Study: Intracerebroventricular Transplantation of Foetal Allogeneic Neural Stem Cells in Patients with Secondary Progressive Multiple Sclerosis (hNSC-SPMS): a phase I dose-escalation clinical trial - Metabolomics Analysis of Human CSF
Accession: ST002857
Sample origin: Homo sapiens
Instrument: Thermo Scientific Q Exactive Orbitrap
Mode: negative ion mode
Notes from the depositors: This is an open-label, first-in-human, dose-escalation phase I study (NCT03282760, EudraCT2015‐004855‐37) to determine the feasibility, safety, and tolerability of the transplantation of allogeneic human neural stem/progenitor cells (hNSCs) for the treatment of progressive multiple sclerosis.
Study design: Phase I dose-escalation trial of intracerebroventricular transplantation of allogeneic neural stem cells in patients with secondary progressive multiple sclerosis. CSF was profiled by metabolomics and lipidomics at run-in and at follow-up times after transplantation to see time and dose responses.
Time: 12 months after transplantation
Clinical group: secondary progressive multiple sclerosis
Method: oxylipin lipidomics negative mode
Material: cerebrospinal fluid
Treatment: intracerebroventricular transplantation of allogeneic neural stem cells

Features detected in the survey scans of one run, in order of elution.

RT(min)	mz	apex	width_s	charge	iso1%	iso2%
3.85	209.0666	2.5e5	2	-	-	-
3.85	483.9983	1.6e5	3	1	35	12
3.85	150.9878	1.6e5	2	-	-	-
3.85	275.0366	1.1e5	2	-	-	-
3.85	137.0264	1.0e5	3	-	-	-
3.85	384.9903	7.0e4	3	-	-	-
3.85	211.0459	6.5e4	2	-	-	-
3.85	391.0731	6.4e4	3	-	-	-
3.85	323.1841	5.8e4	3	-	-	-
3.85	283.2645	5.5e4	12	-	-	-
3.85	449.0435	5.3e4	2	-	-	-
3.85	284.5611	5.2e4	2	-	-	-
3.85	382.9492	5.1e4	2	-	-	-
3.85	329.0915	4.3e4	3	-	-	-
3.85	495.2999	4.2e4	2	1	28	-
3.85	378.9513	4.2e4	2	-	-	-
3.85	495.2637	3.7e4	3	-	-	-
3.85	289.0590	3.4e4	2	-	-	-
3.85	475.1976	3.4e4	1	-	-	-
3.85	624.0499	3.3e4	3	-	-	-
3.85	213.0253	3.1e4	2	-	-	-
3.85	168.9985	3.0e4	2	-	-	-
3.85	761.3555	2.9e4	5	-	-	-
3.85	319.0334	2.8e4	2	-	-	-
3.85	227.2014	2.8e4	32	-	-	-
3.85	383.9501	2.8e4	3	-	-	-
3.85	380.9494	2.8e4	2	-	-	-
3.85	183.1020	2.4e4	28	-	-	-
3.85	243.1239	2.2e4	19	-	-	-
3.85	196.0139	2.2e4	2	-	-	-
3.85	171.1382	2.2e4	6	-	-	-
3.85	522.0835	2.2e4	31	-	-	-
3.85	157.1224	2.2e4	4	-	-	-
3.85	300.0438	2.1e4	3	-	-	-
3.86	333.1382	3.0e5	2	-	-	-
3.86	285.5672	8.0e4	3	-	-	-
3.86	241.1808	6.5e4	57	-	-	-
3.86	384.9500	6.5e4	3	-	-	-
3.86	381.9503	5.2e4	2	-	-	-
3.86	387.9884	5.0e4	3	-	-	-
3.86	277.0335	4.9e4	2	-	-	-
3.86	238.6771	3.0e4	8	-	-	-
3.86	335.1342	2.9e4	1	-	-	-
3.86	386.9522	2.4e4	2	-	-	-
3.86	152.9670	2.2e4	1	-	-	-
3.86	210.0659	2.2e4	1	-	-	-
3.86	311.2230	3.0e4	13	-	-	-
3.86	253.1811	2.5e4	6	-	-	-
3.87	316.0570	2.9e5	2	-	-	-
3.87	317.0544	2.0e5	2	1	14	-
3.87	351.0346	9.5e4	3	-	-	-
3.87	267.1239	7.8e4	2	-	-	-
3.87	353.0408	3.7e4	3	-	-	-
3.87	405.0897	2.8e4	3	-	-	-
3.87	353.0306	2.8e4	3	-	-	-
3.87	243.0179	2.6e4	3	-	-	-
3.87	223.1335	2.2e4	2	-	-	-
3.87	413.1552	2.0e4	20	-	-	-
3.88	449.0617	3.5e4	6	-	-	-
3.88	501.0519	3.1e4	5	-	-	-
3.89	387.2865	1.6e5	2	1	23	-
3.89	241.1444	9.0e4	7	1	15	-
3.89	197.1540	4.1e4	4	-	-	-
3.89	433.0121	3.0e4	12	-	-	-
3.89	375.0246	2.8e5	4	1	30	19
3.89	386.2914	3.9e4	2	-	-	-
3.90	357.0141	2.7e5	3	1	25	17
3.90	431.1841	2.6e5	2	1	24	-
3.90	211.0606	8.7e4	2	-	-	-
3.90	285.1344	8.0e4	2	-	-	-
3.90	311.0631	5.5e4	2	-	-	-
3.90	421.1568	3.4e4	2	-	-	-
3.90	393.1052	2.4e4	7	-	-	-
3.90	573.3651	2.1e4	4	-	-	-
3.90	353.1220	2.0e4	2	-	-	-
3.91	225.1494	3.3e4	9	-	-	-
3.91	302.0049	2.4e5	2	-	-	-
3.91	427.0326	1.7e5	2	1	31	50
3.91	437.0614	8.2e4	2	1	38	100
3.91	481.0881	3.6e4	2	-	-	-
3.91	271.0132	2.7e4	4	-	-	-
3.91	304.0020	2.2e4	1	-	-	-
3.92	303.0025	1.6e5	2	-	-	-
3.92	150.9878	1.5e5	3	-	-	-
3.92	368.9933	1.0e5	2	-	-	-
3.92	228.9658	9.1e4	2	-	-	-
3.92	235.0074	4.6e4	2	-	-	-
3.92	150.0118	4.5e4	6	-	-	-
3.92	226.9868	3.9e4	3	-	-	-
3.92	343.0530	2.7e4	4	-	-	-
3.92	347.0115	2.6e4	4	-	-	-
3.92	417.0718	2.1e4	9	-	-	-
3.92	444.9961	2.0e4	1	-	-	-
3.92	441.0509	2.0e4	1	-	-	-
3.93	375.0600	9.4e4	2	-	-	-
3.93	249.1492	4.3e4	2	-	-	-
3.93	429.0476	4.0e4	2	-	-	-
3.93	190.0979	2.3e4	33	-	-	-
3.93	447.0644	1.6e5	6	1	33	-
3.93	229.1441	7.2e4	4	-	-	-
3.93	479.1086	5.4e4	2	1	33	-
3.93	283.1553	4.0e4	2	-	-	-
3.93	127.0387	2.2e4	3	-	-	-
3.94	431.0329	2.6e5	3	1	33	23
3.94	282.9950	1.2e5	4	-	-	-
3.94	302.0223	7.6e4	2	-	-	-
3.94	435.0824	7.6e4	3	1	31	-
3.94	303.0200	4.3e4	2	-	-	-
3.94	283.9943	2.3e4	5	-	-	-
3.94	527.0207	2.5e5	2	1	40	27
3.94	335.0034	7.7e4	2	-	-	-
3.94	436.9701	7.4e4	2	1	30	-
3.94	562.9973	3.5e4	2	-	-	-
3.94	337.0003	3.0e4	2	-	-	-
3.94	311.1863	2.3e4	2	-	-	-
3.94	595.0088	2.1e4	2	-	-	-
3.95	271.1917	1.1e5	3	-	-	-
3.95	266.1036	9.9e4	2	-	-	-
3.96	358.9935	4.0e4	4	-	-	-
3.96	507.2234	2.7e4	2	-	-	-
3.96	320.1902	5.6e4	2	-	-	-
3.97	127.0381	2.7e4	3	-	-	-
3.98	269.2123	1.7e5	31	1	17	-
3.98	291.0161	1.6e5	2	-	-	-
3.98	233.0281	1.1e5	2	-	-	-
3.98	421.0302	7.2e4	3	1	28	22
3.98	391.2706	5.7e4	5	-	-	-
3.98	358.0136	5.2e4	2	-	-	-
3.98	222.6791	3.8e4	7	-	-	-
3.98	411.0013	2.7e4	3	-	-	-
3.98	292.0153	2.3e4	2	-	-	-
3.98	307.1905	5.5e4	3	-	-	-
3.98	317.1068	2.8e4	3	-	-	-
3.98	335.1174	2.3e4	5	-	-	-
3.98	238.6721	2.1e4	5	-	-	-
3.99	285.2073	2.4e5	3	1	18	-
3.99	223.3752	4.3e4	7	-	-	-
3.99	284.9744	4.3e4	3	-	-	-
4.01	447.3116	6.0e4	3	-	-	-
4.01	501.0519	5.9e4	2	-	-	-
4.01	257.2124	4.7e4	7	-	-	-
4.02	301.0232	2.5e5	2	-	-	-
4.02	345.0683	1.3e5	2	-	-	-
4.02	687.3179	1.1e5	5	1	45	-
4.02	367.0141	6.6e4	1	-	-	-
4.02	357.1493	4.7e4	1	-	-	-
4.02	407.2653	3.4e4	3	-	-	-
4.02	168.0657	2.9e4	14	-	-	-
4.03	264.9834	6.8e4	2	-	-	-
4.03	277.1443	5.3e4	3	-	-	-
4.03	353.0491	4.5e4	2	-	-	-
4.03	333.1386	4.1e4	6	-	-	-
4.03	302.0225	3.7e4	2	-	-	-
4.03	269.1511	3.1e4	40	-	-	-
4.03	239.1649	2.6e4	9	-	-	-
4.03	193.0977	2.6e4	8	-	-	-
4.03	325.2382	2.5e4	5	-	-	-
4.03	427.0322	2.5e4	2	-	-	-
4.03	145.0608	2.5e4	4	-	-	-
4.03	209.1289	2.4e4	6	-	-	-
4.03	240.0227	2.4e4	2	-	-	-
4.03	732.1779	2.1e4	8	-	-	-
4.03	312.5002	2.5e5	2	-	-	-
4.03	316.0575	2.4e5	3	-	-	-
4.03	313.6541	1.9e5	2	-	-	-
4.03	317.0545	1.6e5	3	-	-	-
4.03	133.0678	1.6e5	3	-	-	-
4.03	296.5127	1.5e5	2	-	-	-
4.03	680.0760	1.3e5	2	1	57	54
4.03	239.0230	1.1e5	2	-	-	-
4.03	138.0260	9.3e4	2	-	-	-
4.03	282.9945	8.5e4	3	-	-	-
4.03	159.0085	8.2e4	3	-	-	-
4.03	313.4982	8.0e4	2	-	-	-
4.03	343.0530	6.3e4	3	-	-	-
4.03	341.0741	5.5e4	2	-	-	-
4.03	166.0864	5.2e4	39	-	-	-
4.03	417.0016	4.9e4	2	-	-	-
4.03	458.9685	4.6e4	3	-	-	-
4.03	493.0695	4.6e4	3	-	-	-
4.03	151.0784	4.5e4	2	-	-	-
4.03	457.9685	4.1e4	2	-	-	-
4.03	433.0118	3.5e4	4	-	-	-
4.03	455.9688	3.3e4	2	-	-	-
4.03	127.0384	3.3e4	2	-	-	-
4.03	212.1288	2.5e4	16	-	-	-
4.03	789.1454	2.2e4	8	-	-	-
4.03	197.1540	2.1e4	5	-	-	-
4.03	173.0447	2.1e4	9	-	-	-
4.04	224.0314	2.4e5	3	-	-	-
4.04	558.0171	1.9e5	3	1	32	22
4.04	381.0537	1.5e5	3	1	40	33
4.04	458.0010	9.3e4	4	-	-	-
4.04	413.0030	8.7e4	3	1	29	39
4.04	435.2959	8.1e4	2	-	-	-
4.04	451.0229	8.1e4	2	1	47	-
4.04	281.0156	6.5e4	2	-	-	-
4.04	403.0484	4.6e4	2	-	-	-
4.04	283.1377	4.3e4	4	-	-	-
4.04	455.9853	3.2e4	2	-	-	-
4.04	287.2225	2.9e4	7	-	-	-
4.04	179.0817	2.9e4	3	-	-	-
4.04	153.0574	2.7e4	3	-	-	-
4.04	102.9306	2.6e4	4	-	-	-
4.04	389.2550	2.4e4	6	-	-	-
4.04	179.0705	2.3e4	8	-	-	-
4.04	228.1600	2.2e4	8	-	-	-
4.04	361.0628	2.2e4	3	-	-	-
4.04	240.0636	1.2e5	3	-	-	-
4.04	416.0017	8.6e4	3	-	-	-
4.04	201.1490	5.1e4	4	-	-	-
4.04	456.9681	4.4e4	2	-	-	-
4.04	525.0411	4.0e4	3	-	-	-
4.04	403.1104	3.3e4	3	-	-	-
4.04	152.0707	3.3e4	10	-	-	-
4.04	579.9995	2.9e4	3	-	-	-
4.04	395.0041	2.3e4	3	-	-	-
4.04	158.0813	2.0e4	47	-	-	-
4.05	447.9723	2.9e4	4	-	-	-
4.05	358.0140	2.3e4	4	-	-	-
4.06	495.0489	2.9e5	2	1	41	22
4.06	449.0433	1.7e5	2	1	40	24
4.06	485.0200	4.1e4	2	1	44	64
4.06	393.1048	3.4e4	4	-	-	-
4.06	259.1187	2.6e4	2	-	-	-
4.06	124.0504	2.0e4	20	-	-	-
4.07	139.0059	6.1e4	48	-	-	-
4.07	541.0365	3.4e4	2	-	-	-
4.07	385.0814	2.7e4	3	-	-	-
4.07	225.1494	2.2e4	4	-	-	-
4.08	255.1348	2.3e4	55	-	-	-
4.08	227.1285	2.1e4	20	-	-	-
4.10	388.1557	2.4e5	2	1	29	-
4.10	215.1648	9.4e4	4	1	19	-
4.10	277.1810	9.2e4	2	1	18	-
4.10	209.0123	6.3e4	2	-	-	-
4.10	315.1811	5.9e4	2	-	-	-
4.10	371.2442	5.5e4	2	-	-	-
4.10	313.6576	4.4e4	3	-	-	-
4.10	302.0227	3.9e4	3	-	-	-
4.10	239.4449	2.9e4	7	-	-	-
4.10	365.0348	2.1e4	4	-	-	-
4.11	301.0232	3.0e5	4	-	-	-
4.11	425.0535	1.3e5	3	1	32	46
4.11	569.1714	8.8e4	2	1	34	-
4.11	249.9782	3.8e4	19	-	-	-
4.11	419.0510	1.4e5	2	1	25	18
4.11	301.0059	1.1e5	4	-	-	-
4.11	315.0216	8.4e4	3	-	-	-
4.11	432.0328	8.4e4	4	-	-	-
4.11	302.0055	2.2e4	6	-	-	-
4.11	303.0030	2.0e4	3	-	-	-
4.12	747.3760	7.8e4	5	1	55	-
4.12	247.1702	6.0e4	2	-	-	-
4.12	367.0141	4.1e4	4	-	-	-
4.12	303.9887	3.8e4	20	-	-	-
4.12	286.2106	2.3e4	4	-	-	-
4.13	391.2856	1.7e5	2	1	26	-
4.13	329.0735	5.4e4	2	-	-	-
4.13	525.0415	5.3e4	2	1	47	-
4.13	459.2730	2.8e4	2	-	-	-
4.13	434.9911	2.5e4	2	-	-	-
4.13	283.2282	2.1e4	19	-	-	-
4.13	289.9369	3.6e4	20	-	-	-
4.14	431.3173	2.8e4	2	-	-	-
4.15	393.1511	6.8e4	2	-	-	-
4.15	497.2888	5.2e4	2	-	-	-
4.15	315.1345	3.5e4	2	-	-	-
4.15	300.2181	3.2e4	4	-	-	-
4.15	127.0379	2.7e4	10	-	-	-
4.15	317.1066	2.5e4	4	-	-	-
4.15	371.1563	2.1e4	2	-	-	-
4.15	429.3010	2.7e5	2	1	28	-
4.15	475.3066	8.3e4	2	1	35	-
4.15	311.0631	4.9e4	7	-	-	-
4.15	387.1340	2.9e4	2	-	-	-
4.15	204.9399	2.6e4	20	-	-	-
4.15	465.2773	2.0e4	2	-	-	-
4.16	277.1446	7.9e4	2	1	18	-
4.16	130.9825	2.0e4	20	-	-	-
4.17	499.0722	3.1e4	2	-	-	-
4.17	387.2391	6.5e4	2	-	-	-
4.17	284.9744	4.2e4	2	-	-	-
4.17	383.2231	2.0e4	2	-	-	-
4.18	513.0594	3.0e5	2	1	35	25
4.18	304.9645	2.4e5	2	-	-	-
4.18	423.0096	1.9e5	2	1	32	17
4.18	307.1588	1.2e5	2	-	-	-
4.18	232.9244	1.1e5	2	-	-	-
4.18	557.0856	8.1e4	2	1	41	25
4.18	495.0492	7.5e4	3	1	37	25
4.18	627.0370	6.9e4	2	1	51	-
4.18	350.9700	5.3e4	2	-	-	-
4.18	512.9787	5.2e4	2	-	-	-
4.18	347.0115	4.6e4	2	-	-	-
4.18	305.9635	4.0e4	2	-	-	-
4.18	434.9627	3.8e4	2	-	-	-
4.18	507.0275	3.7e4	3	1	32	-
4.18	274.9720	3.7e4	2	-	-	-
4.18	530.0498	3.0e4	2	-	-	-
4.18	517.0313	2.5e4	3	-	-	-
4.18	489.0175	2.4e4	2	-	-	-
4.18	306.9610	2.3e4	2	-	-	-
4.18	380.9965	2.2e4	2	-	-	-
4.18	581.0477	2.2e4	2	-	-	-
4.19	313.1816	2.6e4	2	-	-	-
4.19	299.1864	3.4e4	2	-	-	-
4.20	271.2281	1.3e5	8	-	-	-
4.20	309.1534	3.3e4	12	-	-	-
4.20	385.3077	2.5e4	2	-	-	-
4.21	795.3759	3.1e4	3	-	-	-
4.21	391.2704	2.8e4	2	-	-	-
4.21	107.0237	2.5e4	33	-	-	-
4.21	292.9954	2.8e4	3	-	-	-
4.22	435.0821	7.8e4	4	-	-	-
4.22	479.1080	3.8e4	3	1	39	-
4.22	127.0384	2.4e4	8	-	-	-
4.22	333.1365	2.5e5	3	1	18	6
4.22	425.0535	2.3e5	3	1	30	58
4.22	223.3758	1.6e5	3	1	13	-
4.22	226.9867	8.1e4	2	-	-	-
4.22	367.0141	4.3e4	2	-	-	-
4.22	265.5987	2.5e4	1	-	-	-
4.22	429.0469	2.4e4	2	-	-	-
4.23	222.6836	1.0e5	1	-	-	-
4.23	283.0860	8.1e4	3	-	-	-
4.23	291.0161	8.1e4	2	-	-	-
4.23	323.1066	4.7e4	3	-	-	-
4.23	233.0281	4.6e4	3	-	-	-
4.23	502.0692	4.0e4	1	-	-	-
4.23	744.1410	3.0e4	20	-	-	-
4.23	439.0538	2.8e4	2	-	-	-
4.23	401.1229	2.7e4	2	-	-	-
4.23	381.0536	2.1e4	3	-	-	-
4.24	349.0554	9.4e4	3	1	22	53
4.24	222.6786	9.5e4	3	-	-	-
4.24	351.2309	2.4e4	2	-	-	-
4.24	319.1225	2.3e4	7	-	-	-
4.24	355.1116	2.3e4	5	-	-	-
4.25	383.2417	1.7e5	2	1	20	-
4.25	343.1703	6.1e4	3	-	-	-
4.25	451.2295	3.1e4	2	-	-	-
4.25	373.2129	2.8e4	2	-	-	-
4.26	365.1405	9.5e4	7	1	20	-
4.26	559.3854	8.1e4	4	1	27	-
4.26	284.9744	7.0e4	4	-	-	-
4.26	243.1966	4.1e4	4	-	-	-
4.26	517.0310	2.2e4	2	-	-	-
4.27	445.0849	3.0e5	5	1	36	20
4.27	499.0723	2.3e5	2	1	32	49
4.27	313.2386	7.8e4	3	1	23	-
4.27	553.1273	4.6e4	2	-	-	-
4.27	503.0669	2.3e4	5	-	-	-
4.28	509.1006	1.3e5	2	1	37	23
4.28	463.0958	1.2e5	2	1	31	19
4.28	242.0378	5.2e4	6	-	-	-
4.28	229.1804	3.9e4	5	-	-	-
4.28	222.6833	3.6e4	5	-	-	-
4.28	433.1408	2.4e4	2	-	-	-
4.29	375.0247	1.3e5	5	1	21	19
4.29	436.9706	9.9e4	2	1	27	22
4.29	409.0222	6.7e4	3	1	36	63
4.29	377.0385	5.0e4	2	-	-	-
4.29	441.0329	3.3e4	3	-	-	-
4.29	564.9953	2.5e4	2	-	-	-
4.29	297.2436	2.7e5	3	1	19	-
4.29	573.0264	6.7e4	2	1	50	34
4.29	311.2229	4.5e4	3	-	-	-
4.29	562.9974	4.1e4	2	-	-	-
4.29	595.0086	3.4e4	2	1	53	-
4.29	365.2310	3.0e4	3	-	-	-
4.29	391.2703	2.6e4	2	-	-	-
4.29	171.1382	2.2e4	7	-	-	-
4.29	346.9198	2.1e4	2	-	-	-
4.29	509.0097	2.0e4	4	-	-	-
4.30	167.0193	2.2e5	4	-	-	-
4.30	299.2231	5.0e4	4	-	-	-
4.30	195.0144	2.9e4	2	-	-	-
4.30	168.0188	2.0e4	4	-	-	-
4.31	282.9950	9.3e4	4	-	-	-
4.31	485.0201	4.3e4	3	1	35	-
4.31	277.1842	5.1e4	7	-	-	-
4.31	307.0472	4.9e4	2	-	-	-
4.31	365.0347	3.5e4	2	-	-	-
4.32	433.0121	2.9e4	8	-	-	-
4.32	479.0176	2.6e4	1	-	-	-
4.33	240.0640	9.3e4	6	-	-	-
4.33	415.3181	8.9e4	2	1	31	-
4.33	425.0537	6.0e4	6	1	38	66
4.33	292.9953	3.7e4	4	-	-	-
4.33	472.3391	3.7e4	2	-	-	-
4.34	300.0256	3.0e5	6	-	-	-
4.34	301.0233	2.1e5	6	1	17	-
4.34	317.0716	1.9e5	3	-	-	-
4.34	627.1646	1.1e5	2	1	59	49
4.34	312.4981	1.1e5	1	-	-	-
4.34	269.0341	8.5e4	3	-	-	-
4.34	403.1108	6.8e4	2	-	-	-
4.34	381.0538	6.4e4	2	1	31	-
4.34	243.0355	5.4e4	2	-	-	-
